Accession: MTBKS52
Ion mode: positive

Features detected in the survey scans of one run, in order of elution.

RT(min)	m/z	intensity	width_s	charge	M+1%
14.82	482.438	2.4e1	2	-	-
14.82	632.560	2.1e1	4	-	-
14.82	642.580	1.3e1	5	-	-
14.82	455.203	3.9e1	4	-	-
14.82	868.485	3.8e1	4	-	-
14.82	454.707	2.8e1	4	-	-
14.82	560.479	1.6e1	4	-	-
14.82	101.014	1.4e1	8	-	-
14.83	468.431	2.8e1	13	-	-
14.84	767.403	2.8e1	5	-	-
14.84	512.467	2.0e1	6	-	-
14.84	1023.379	1.8e1	7	-	-
14.84	466.401	1.6e1	4	-	-
14.84	504.413	1.5e1	6	-	-
14.85	480.420	2.1e1	5	-	-
14.85	578.143	1.8e1	7	-	-
14.85	619.543	1.7e1	3	-	-
14.86	510.458	2.8e1	4	-	-
14.86	554.528	2.3e1	4	-	-
14.86	582.196	2.1e1	5	-	-
14.86	538.160	1.6e1	11	-	-
14.87	580.541	3.5e1	3	-	-
14.87	507.443	1.7e1	4	-	-
14.87	165.992	2.8e1	7	-	-
14.87	622.571	2.1e1	5	-	-
14.87	664.628	1.5e1	3	-	-
14.88	767.414	2.2e1	5	-	-
14.89	578.529	3.0e1	5	-	-
14.89	618.552	2.7e1	4	-	-
14.89	617.373	2.6e1	4	-	-
14.89	641.077	1.8e1	5	-	-
14.89	615.362	1.7e1	9	-	-
14.90	485.261	4.4e1	17	-	-
14.90	606.555	2.5e1	3	-	-
14.90	630.563	2.4e1	4	-	-
14.90	604.543	2.2e1	13	-	-
14.90	470.437	1.4e1	5	-	-
14.91	529.224	1.8e1	3	-	-
14.91	138.983	1.8e1	4	-	-
14.91	656.565	1.4e1	3	-	-
14.91	541.501	1.4e1	4	-	-
14.92	143.961	7.8e1	9	-	-
14.92	182.961	4.9e1	5	-	-
14.92	522.468	3.0e1	11	-	-
14.92	690.621	1.5e1	5	-	-
14.93	245.877	3.4e1	7	-	-
14.93	650.608	2.5e1	4	-	-
14.93	483.256	1.5e1	5	-	-
14.93	182.965	5.1e1	4	-	-
14.94	538.489	3.1e1	3	-	-
14.94	482.444	2.9e1	14	-	-
14.94	540.160	2.7e1	3	-	-
14.94	241.881	2.5e1	6	-	-
14.94	610.592	2.5e1	5	-	-
14.94	660.592	1.8e1	5	-	-
14.94	600.521	1.4e1	5	-	-
14.95	576.512	2.3e1	5	-	-
14.95	504.419	2.1e1	5	-	-
14.96	560.480	2.2e1	6	-	-
14.97	429.244	6.6e1	4	-	-
14.97	302.970	5.3e1	8	-	-
14.97	395.341	2.8e1	5	-	-
14.97	590.511	2.6e1	7	-	-
14.97	512.495	2.3e1	4	-	-
14.97	596.565	2.1e1	4	-	-
14.97	117.963	1.7e1	5	-	-
14.97	146.981	1.5e1	4	-	-
14.97	137.969	1.3e1	11	-	-
14.98	355.327	6.1e1	6	-	-
14.98	337.306	5.7e1	4	-	-
14.98	223.986	4.3e1	4	-	-
14.98	399.382	3.2e1	4	-	-
14.98	588.508	2.3e1	4	-	-
14.98	646.580	2.2e1	3	-	-
14.98	338.313	2.2e1	3	-	-
14.98	494.787	1.4e1	3	-	-
14.98	550.488	4.0e1	8	-	-
14.98	510.464	3.9e1	3	-	-
14.98	506.227	3.9e1	10	-	-
14.98	498.472	2.4e1	10	-	-
14.98	269.070	1.9e1	4	-	-
14.98	521.446	1.8e1	5	-	-
14.99	335.152	6.5e1	4	-	-
14.99	606.553	3.1e1	4	-	-
14.99	532.448	1.9e1	2	-	-
15.00	554.522	3.3e1	7	-	-
15.00	621.569	2.1e1	6	-	-
15.00	615.379	2.0e1	4	-	-
15.00	313.892	2.0e1	11	-	-
15.00	544.455	2.0e1	4	-	-
15.00	809.339	1.6e1	3	-	-
15.00	715.130	1.5e1	2	-	-
15.01	829.443	6.9e1	5	-	-
15.01	282.266	6.5e1	11	-	-
15.01	508.237	6.1e1	6	-	-
15.01	634.584	3.3e1	10	-	-
15.01	594.550	3.3e1	7	-	-
15.01	548.483	3.1e1	7	-	-
15.01	529.214	2.9e1	8	-	-
15.01	457.221	2.0e1	4	-	-
15.01	577.514	2.0e1	6	-	-
15.01	579.525	1.6e1	3	-	-
15.01	397.276	1.5e1	3	-	-
15.02	713.432	5.8e1	7	-	-
15.02	145.957	5.0e1	11	-	-
15.02	522.463	3.8e1	6	-	-
15.02	543.168	3.6e1	4	-	-
15.02	599.410	2.6e1	5	-	-
15.02	561.465	2.1e1	4	-	-
15.03	580.541	3.7e1	7	-	-
15.03	568.540	3.1e1	4	-	-
15.03	453.759	2.7e1	7	-	-
15.03	567.521	1.7e1	7	-	-
15.03	702.634	1.4e1	4	-	-
15.04	284.902	4.4e1	3	-	-
15.04	540.515	3.0e1	6	-	-
15.04	612.479	2.6e1	2	-	-
15.04	117.967	2.5e1	8	-	-
15.04	563.500	2.4e1	3	-	-
15.04	554.390	2.2e1	4	-	-
15.04	156.993	2.1e1	6	-	-
15.04	600.367	1.4e1	3	-	-
15.04	448.236	1.4e1	3	-	-
15.04	142.992	3.5e1	18	-	-
15.04	494.439	3.1e1	10	-	-
15.04	588.510	2.8e1	8	-	-
15.04	591.529	2.0e1	8	-	-
15.04	633.567	1.5e1	7	-	-
15.05	604.532	2.9e1	3	-	-
15.05	622.229	2.9e1	3	-	-
15.05	618.545	2.7e1	10	-	-
15.05	976.495	2.4e1	5	-	-
15.05	637.600	1.9e1	4	-	-
15.05	468.253	1.4e1	4	-	-
15.06	449.243	3.5e1	8	-	-
15.06	674.614	2.3e1	3	-	-
15.06	641.095	1.8e1	4	-	-
15.06	470.434	1.7e1	7	-	-
15.06	101.973	1.4e1	11	-	-
15.07	302.963	3.5e1	11	-	-
15.07	572.479	2.5e1	5	-	-
15.07	453.768	2.1e1	5	-	-
15.07	765.415	1.6e1	9	-	-
15.08	737.409	4.2e1	4	-	-
15.08	536.475	4.1e1	7	-	-
15.08	385.177	4.1e1	3	-	-
15.08	767.391	3.0e1	6	-	-
15.08	468.422	2.0e1	4	-	-
15.08	103.961	1.5e1	5	-	-
15.08	689.624	1.4e1	3	-	-
15.09	533.386	6.7e1	4	-	-
15.09	730.459	5.1e1	6	-	-
15.09	522.474	4.1e1	8	-	-
15.09	546.469	3.8e1	4	-	-
15.09	510.469	3.7e1	10	-	-
15.09	600.495	2.6e1	8	-	-
15.09	648.585	2.2e1	3	-	-
15.09	158.969	1.9e1	6	-	-
15.09	285.904	1.6e1	4	-	-
15.09	505.216	6.7e1	4	-	-
15.09	186.979	5.7e1	19	-	-
15.09	188.982	1.5e1	3	-	-
15.09	682.573	1.4e1	4	-	-
15.10	101.015	4.3e1	30	-	-
15.10	576.502	4.1e1	10	-	-
15.10	520.452	3.4e1	9	-	-
15.10	976.483	2.6e1	4	-	-
15.10	660.584	2.5e1	4	-	-
15.10	593.548	1.8e1	4	-	-
15.11	733.385	2.4e1	4	-	-
15.11	494.783	2.1e1	5	-	-
15.11	518.437	2.1e1	6	-	-
15.11	553.508	2.0e1	8	-	-
15.11	496.206	1.5e1	4	-	-
15.12	223.989	4.2e1	5	-	-
15.12	559.348	4.0e1	8	-	-
15.12	496.450	4.0e1	4	-	-
15.12	492.424	2.6e1	8	-	-
15.12	241.882	1.9e1	5	-	-
15.13	186.981	5.8e1	4	1	19
15.13	536.486	4.8e1	6	-	-
15.13	566.525	4.6e1	9	-	-
15.13	144.986	4.3e1	8	-	-
15.13	245.873	4.2e1	14	-	-
15.13	638.604	2.6e1	4	-	-
15.13	331.267	2.1e1	3	-	-
15.13	614.526	1.8e1	3	-	-
15.14	538.496	4.4e1	4	-	-
15.14	550.489	4.3e1	8	-	-
15.14	590.520	3.9e1	9	-	-
15.14	574.495	3.4e1	4	-	-
15.14	660.598	1.8e1	4	-	-
15.14	927.162	1.6e1	5	-	-
15.14	124.967	1.5e1	6	-	-
15.14	701.364	1.4e1	5	-	-
15.14	615.523	1.4e1	3	-	-
15.15	564.503	4.5e1	10	-	-
15.15	578.527	4.0e1	12	-	-
15.15	510.378	2.6e1	4	-	-
15.15	575.481	1.8e1	5	-	-
